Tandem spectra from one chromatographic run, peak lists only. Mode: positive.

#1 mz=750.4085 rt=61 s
- TRACE, <10%: 226.9513, 693.3447, 694.3491, 695.3474, 713.3817
- MINOR, 10-30%: 712.3818
- MAJOR, 30-70%: 710.3818, 711.3787
- DOMINANT, >70%: 709.3783

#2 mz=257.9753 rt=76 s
- TRACE, <10%: 101.9412, 107.0975, 109.1006, 111.0802, 118.9263, 119.0834, 121.1052, 132.9412, 136.9524, 147.0832, 149.1323, 156.1471, 162.9698, 164.9243, 168.9875, 180.9395, 181.0019, 183.0722, 194.0882, 197.9704, 199.9715, 200.9381, 207.1769, 208.1765, 216.9420, 218.0956, 219.9808, 230.9597, 236.9506, 240.9964, 256.1793
- MINOR, 10-30%: 179.9664, 196.9541, 256.2593
- MAJOR, 30-70%: 134.9564
- DOMINANT, >70%: 178.9454

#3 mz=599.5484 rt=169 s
- TRACE, <10%: 235.1741, 247.0528, 261.1794, 266.0555, 267.0661, 301.1822, 321.1027, 337.0999, 342.2388, 348.2946, 349.1697, 349.2888, 384.1136, 417.1470, 460.4807, 461.2326, 462.4431, 462.9311, 470.5632, 486.4511, 504.9351, 519.0983, 529.6122, 538.8492, 541.1617, 541.9213, 545.0253, 554.1656, 555.8114, 597.4071
- MINOR, 10-30%: 140.1443, 229.9537, 308.1683, 460.4124, 520.4958
- DOMINANT, >70%: 599.5480

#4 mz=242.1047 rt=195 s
- TRACE, <10%: 110.8872, 121.1051, 126.0609, 130.0722, 133.0994, 134.0840, 140.1123, 144.0025, 144.9954, 145.1008, 148.0768, 159.0778, 163.1145, 175.0667, 182.1254, 190.0637, 201.0790, 202.9460, 203.1388, 204.1499, 207.1295, 223.1326, 240.1689, 240.2645
- MINOR, 10-30%: 162.9728, 183.0674, 204.1081, 221.1126
- MAJOR, 30-70%: 181.1215
- DOMINANT, >70%: 203.1047

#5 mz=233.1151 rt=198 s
- TRACE, <10%: 107.0864, 121.0987, 123.1154, 124.8328, 128.9512, 132.0798, 133.1022, 134.0980, 137.0922, 137.1085, 141.0706, 142.0485, 143.9382, 144.0552, 145.0195, 147.0832, 151.0733, 155.0820, 163.0715, 164.1151, 165.0916, 174.0677, 176.7881, 176.9813, 188.0280, 189.0419, 189.1349, 191.1447, 194.8126, 199.1085, 214.1865, 215.1458, 217.1297, 230.1831, 231.1310
- DOMINANT, >70%: 233.1158

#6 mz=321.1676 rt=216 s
- TRACE, <10%: 133.0857, 134.9751, 162.9731, 167.0988, 172.1037, 187.1486, 209.9952, 215.9639, 223.1297, 229.1243, 243.1002, 249.2630, 249.8446, 255.1100, 259.1695, 261.1020, 277.0484, 292.1256, 304.0383, 318.3018, 319.1286
- MINOR, 10-30%: 240.9870, 290.0509, 319.2255
- DOMINANT, >70%: 321.1645

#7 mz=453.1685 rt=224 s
- TRACE, <10%: 145.0985, 185.0974, 211.0291, 223.9183, 239.1626, 257.2443, 293.9245, 314.9093, 317.8723, 342.9348, 352.8686, 370.1572, 371.2033, 373.1654, 374.2196, 374.9938, 377.0895, 378.1067, 393.1965, 412.9138, 440.3337, 451.2003
- DOMINANT, >70%: 453.1670

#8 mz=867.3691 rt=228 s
- TRACE, <10%: 135.0002, 167.9072, 320.8769, 326.8979, 339.8706, 368.9969, 424.9170, 437.1857, 453.2346, 462.8610, 497.9230, 595.8349, 691.7148, 731.8965, 742.7754, 779.9401, 810.8272, 819.4529
- MINOR, 10-30%: 438.1884, 454.1693, 455.1625
- DOMINANT, >70%: 453.1653

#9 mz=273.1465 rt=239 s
- TRACE, <10%: 105.0736, 108.0906, 111.0761, 129.9793, 133.0583, 135.0816, 151.1100, 152.8841, 155.0859, 157.1012, 159.0229, 165.9382, 171.1211, 172.1259, 185.0950, 185.1355, 188.1100, 189.1651, 191.1438, 192.0695, 195.0934, 207.9757, 209.8945, 213.1279, 213.1597, 214.9154, 215.1453, 215.9788, 218.1310, 230.0020, 231.1747, 235.1986, 255.1738, 271.0765
- MINOR, 10-30%: 271.1320
- DOMINANT, >70%: 273.1465

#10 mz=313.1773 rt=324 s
- TRACE, <10%: 94.0738, 107.9683, 133.0901, 135.0420, 145.1031, 158.9572, 183.0234, 187.1444, 191.0636, 226.9540, 229.0757, 230.8828, 243.1884, 248.2455, 256.8961, 265.1759, 272.0617, 275.1563, 280.2373, 293.2045, 308.8877, 309.1711, 311.1660, 311.2674
- DOMINANT, >70%: 313.1753

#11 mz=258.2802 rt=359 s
- TRACE, <10%: 97.1055, 129.9929, 135.1163, 155.1018, 157.0961, 165.0266, 180.9778, 186.1360, 187.1203, 199.8787, 200.0982, 200.9804, 220.1196, 221.1572, 235.1099, 236.0905
- MINOR, 10-30%: 256.3000
- DOMINANT, >70%: 258.2795

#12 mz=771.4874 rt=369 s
- TRACE, <10%: 155.0671, 176.0980, 261.1439, 278.1262, 283.1004, 292.9189, 301.1451, 323.0170, 346.8417, 362.9232, 375.2522, 387.2286, 399.1665, 430.9582, 449.0720, 450.1017, 470.8265, 495.2767, 502.0812, 503.2280, 506.7926, 556.7125, 566.8783, 570.5092, 573.8798, 574.8767, 643.3172, 679.0764, 679.8183, 685.0071, 698.2493, 706.0651, 719.9249, 726.3795, 769.3644
- DOMINANT, >70%: 771.4863

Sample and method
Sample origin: Cyanobacteria
Mass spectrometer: maXis
Preparation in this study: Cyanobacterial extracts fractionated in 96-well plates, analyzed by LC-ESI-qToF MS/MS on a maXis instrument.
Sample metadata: method: LC-ESI-qToF MS/MS, maXis
Data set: Cyanobacteria
Accession: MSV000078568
